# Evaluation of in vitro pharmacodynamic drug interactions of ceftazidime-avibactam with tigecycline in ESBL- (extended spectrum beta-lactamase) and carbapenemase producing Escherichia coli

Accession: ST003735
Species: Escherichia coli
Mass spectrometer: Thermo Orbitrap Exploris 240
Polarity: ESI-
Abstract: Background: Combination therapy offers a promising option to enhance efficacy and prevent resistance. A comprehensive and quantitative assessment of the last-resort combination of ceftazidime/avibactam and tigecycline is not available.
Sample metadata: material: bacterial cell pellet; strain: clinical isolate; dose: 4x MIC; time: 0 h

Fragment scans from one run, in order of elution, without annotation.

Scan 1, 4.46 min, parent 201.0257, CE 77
above 25% of base peak: m/z 59.014
below 25%: m/z 133.009	146.098	157.036

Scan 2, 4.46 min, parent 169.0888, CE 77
above 25% of base peak: m/z 59.903	72.009	152.063

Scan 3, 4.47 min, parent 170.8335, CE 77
above 25% of base peak: m/z 60.980	73.013	154.070	170.834

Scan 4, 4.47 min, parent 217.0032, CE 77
above 25% of base peak: m/z 59.014	174.993
below 25%: m/z 79.958	91.104

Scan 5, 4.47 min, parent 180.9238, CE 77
above 25% of base peak: m/z 83.025
below 25%: m/z 136.967

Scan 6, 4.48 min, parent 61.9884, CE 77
above 25% of base peak: m/z 61.988
below 25%: m/z 45.994

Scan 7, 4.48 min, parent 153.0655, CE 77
above 25% of base peak: m/z 54.924	56.748	62.570	82.296	102.461	118.203	133.635

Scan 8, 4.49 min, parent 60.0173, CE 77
above 25% of base peak: m/z 60.017
below 25%: m/z 59.986

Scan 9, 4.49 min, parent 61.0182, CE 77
above 25% of base peak: m/z 61.018

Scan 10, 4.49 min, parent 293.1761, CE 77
above 25% of base peak: m/z 220.147	221.155	236.106
below 25%: m/z 192.117	193.159	274.880

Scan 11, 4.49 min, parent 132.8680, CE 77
above 25% of base peak: m/z 132.868
below 25%: m/z 52.677	69.742	97.354	111.112

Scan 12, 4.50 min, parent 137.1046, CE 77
above 25% of base peak: m/z 137.105
below 25%: m/z 54.569	70.539	116.617	120.826

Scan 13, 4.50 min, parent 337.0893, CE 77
above 25% of base peak: m/z 55.283	79.464	121.016	129.216	144.284

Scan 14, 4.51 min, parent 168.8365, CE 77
above 25% of base peak: m/z 45.974	46.888	82.715	88.249	131.834	152.062

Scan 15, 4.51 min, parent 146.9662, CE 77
above 25% of base peak: m/z 61.988

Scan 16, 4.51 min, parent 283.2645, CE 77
above 25% of base peak: m/z 283.264
below 25%: m/z 58.556

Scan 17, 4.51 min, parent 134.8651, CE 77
above 25% of base peak: m/z 134.866
below 25%: m/z 56.917	99.926

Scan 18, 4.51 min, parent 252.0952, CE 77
above 25% of base peak: m/z 153.066	170.092
below 25%: m/z 68.998	151.819

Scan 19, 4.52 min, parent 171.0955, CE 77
above 25% of base peak: m/z 44.031	69.036	127.078	154.069

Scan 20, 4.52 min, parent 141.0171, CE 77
above 25% of base peak: m/z 59.014

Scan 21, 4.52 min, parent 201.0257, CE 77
above 25% of base peak: m/z 59.014
below 25%: m/z 70.005	88.010	135.858	157.036

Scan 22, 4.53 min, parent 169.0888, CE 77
above 25% of base peak: m/z 66.977	72.009	152.063	169.088

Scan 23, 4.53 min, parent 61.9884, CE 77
above 25% of base peak: m/z 61.988
below 25%: m/z 45.994

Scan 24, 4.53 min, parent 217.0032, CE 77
above 25% of base peak: m/z 59.014	174.993
below 25%: m/z 93.334	153.111	157.605

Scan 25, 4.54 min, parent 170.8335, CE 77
above 25% of base peak: m/z 43.667	49.280	56.368	64.171	114.365	154.069	170.834

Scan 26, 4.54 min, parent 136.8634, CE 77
above 25% of base peak: m/z 136.863
below 25%: m/z 94.981

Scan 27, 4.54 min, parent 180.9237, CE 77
above 25% of base peak: m/z 83.025	92.977	97.132	107.051

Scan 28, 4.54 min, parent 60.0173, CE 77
above 25% of base peak: m/z 60.017

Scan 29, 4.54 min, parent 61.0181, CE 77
above 25% of base peak: m/z 61.018

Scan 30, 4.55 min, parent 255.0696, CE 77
above 25% of base peak: m/z 61.988
below 25%: m/z 86.959	102.879	209.245	248.735
